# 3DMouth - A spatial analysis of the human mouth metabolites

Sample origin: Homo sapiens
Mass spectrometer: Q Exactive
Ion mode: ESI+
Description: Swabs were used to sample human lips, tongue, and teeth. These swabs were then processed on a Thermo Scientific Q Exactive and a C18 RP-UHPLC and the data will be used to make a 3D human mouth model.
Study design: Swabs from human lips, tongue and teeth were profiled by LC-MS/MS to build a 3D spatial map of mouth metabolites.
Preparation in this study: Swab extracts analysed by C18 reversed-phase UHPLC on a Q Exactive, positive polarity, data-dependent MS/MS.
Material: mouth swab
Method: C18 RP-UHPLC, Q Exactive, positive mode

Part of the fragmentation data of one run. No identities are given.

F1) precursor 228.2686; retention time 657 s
[228.273,100] [116.145,23] [163.968,13]
[119.977,9] [116.953,4] [118.969,4]
[134.964,3] [165.965,3] [121.975,2]
[117.961,2] [148.089,2] [117.147,2]
[145.957,2] [141.986,2] [181.979,2]
[163.944,1] [164.969,1] [142.993,1]
[124.089,1] [155.976,1] [76.934,1]
[186.983,1]

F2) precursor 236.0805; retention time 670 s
[236.080,100] [213.922,91] [155.070,79]
[163.030,34] [214.086,28] [201.926,28]
[183.912,19] [84.961,19] [203.941,18]
[231.933,15] [169.933,14] [173.081,14]
[111.044,14] [219.937,12] [181.041,11]
[172.059,11] [181.065,9] [119.003,9]
[113.965,9] [159.070,9] [229.078,8]
[155.977,8]

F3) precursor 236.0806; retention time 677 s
[213.922,100] [236.080,46] [155.070,37]
[201.922,28] [183.912,23] [203.938,22]
[231.933,17] [169.933,17] [163.028,15]
[173.081,13] [214.089,12] [113.965,11]
[84.961,11] [214.927,10] [111.046,9]
[155.977,9] [226.897,8] [208.886,7]
[219.936,7] [185.930,7] [101.061,6]
[193.099,4]

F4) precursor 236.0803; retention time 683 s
[213.922,100] [236.080,25] [201.922,21]
[183.912,20] [203.938,19] [155.070,17]
[231.933,14] [169.935,12] [214.085,9]
[214.926,9] [219.934,9] [163.028,9]
[173.081,8] [113.965,6] [84.961,6]
[226.897,5] [111.046,5] [185.930,4]
[129.056,3] [181.064,3] [208.885,2]
[159.068,2]

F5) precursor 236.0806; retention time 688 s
[213.923,100] [201.926,27] [183.912,26]
[236.080,23] [155.070,22] [169.933,19]
[203.938,18] [231.937,14] [163.030,11]
[219.933,9] [173.081,9] [185.931,8]
[111.046,7] [214.927,6] [214.089,6]
[84.961,5] [101.061,4] [113.964,4]
[156.075,2] [90.978,2] [155.976,2]
[193.099,2]

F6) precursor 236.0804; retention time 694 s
[213.922,100] [236.080,23] [201.922,23]
[183.912,22] [155.070,20] [231.934,18]
[203.938,17] [169.933,15] [163.030,9]
[219.933,8] [173.081,8] [214.926,8]
[214.089,7] [185.931,5] [111.046,5]
[84.961,5] [156.075,2] [193.098,2]
[101.061,2]

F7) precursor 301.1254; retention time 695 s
[301.125,100] [251.889,15] [254.852,12]
[256.853,10] [224.902,6] [155.072,4]
[267.899,3] [206.889,3] [195.896,3]
[254.893,3] [277.865,3] [295.898,3]
[206.166,3] [81.911,3] [91.053,2]

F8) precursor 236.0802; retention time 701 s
[213.922,100] [201.922,28] [183.915,22]
[155.070,21] [236.080,19] [203.939,18]
[231.937,16] [169.933,15] [173.083,9]
[219.934,9] [163.028,8] [214.086,8]
[214.926,7] [111.046,6] [185.930,6]
[84.961,6] [217.110,4] [181.065,4]
[156.075,2] [173.069,2]

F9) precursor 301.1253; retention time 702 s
[301.125,100] [251.889,9] [254.853,5]
[209.894,3] [267.899,3] [84.961,3]
[277.867,2]

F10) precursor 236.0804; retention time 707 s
[213.922,100] [236.080,29] [183.912,24]
[201.926,22] [203.938,20] [155.072,20]
[169.935,16] [231.937,14] [163.030,9]
[214.924,8] [219.937,8] [173.083,8]
[111.046,7] [185.930,6] [214.089,6]
[193.100,4] [84.961,3] [217.108,3]
[129.056,2] [83.087,2] [186.938,2]

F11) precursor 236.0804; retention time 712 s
[213.922,100] [236.084,31] [155.070,28]
[183.915,22] [201.926,20] [231.937,16]
[203.939,15] [169.933,13] [163.028,13]
[219.933,10] [214.089,9] [173.081,8]
[214.923,8] [111.046,8] [193.100,6]
[84.961,5] [181.041,5] [185.930,4]
[174.086,3] [101.061,3] [229.077,2]
[177.056,2]

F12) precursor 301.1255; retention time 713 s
[301.125,100] [254.852,4] [84.961,4]
[251.888,4] [267.900,4] [277.867,3]
[277.125,3]

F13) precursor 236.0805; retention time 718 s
[213.922,100] [155.072,30] [236.084,28]
[201.923,25] [183.912,23] [203.938,18]
[231.937,16] [169.933,16] [219.933,12]
[163.028,12] [214.089,11] [173.083,8]
[214.926,7] [177.057,5] [185.929,5]
[111.045,3] [156.076,3] [217.110,3]
[214.068,2] [195.914,2] [84.961,2]
[172.059,2]

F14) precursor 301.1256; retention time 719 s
[301.125,100] [84.960,3] [77.064,3]
[168.990,2] [256.860,2] [158.972,2]
[133.102,2] [77.060,2]
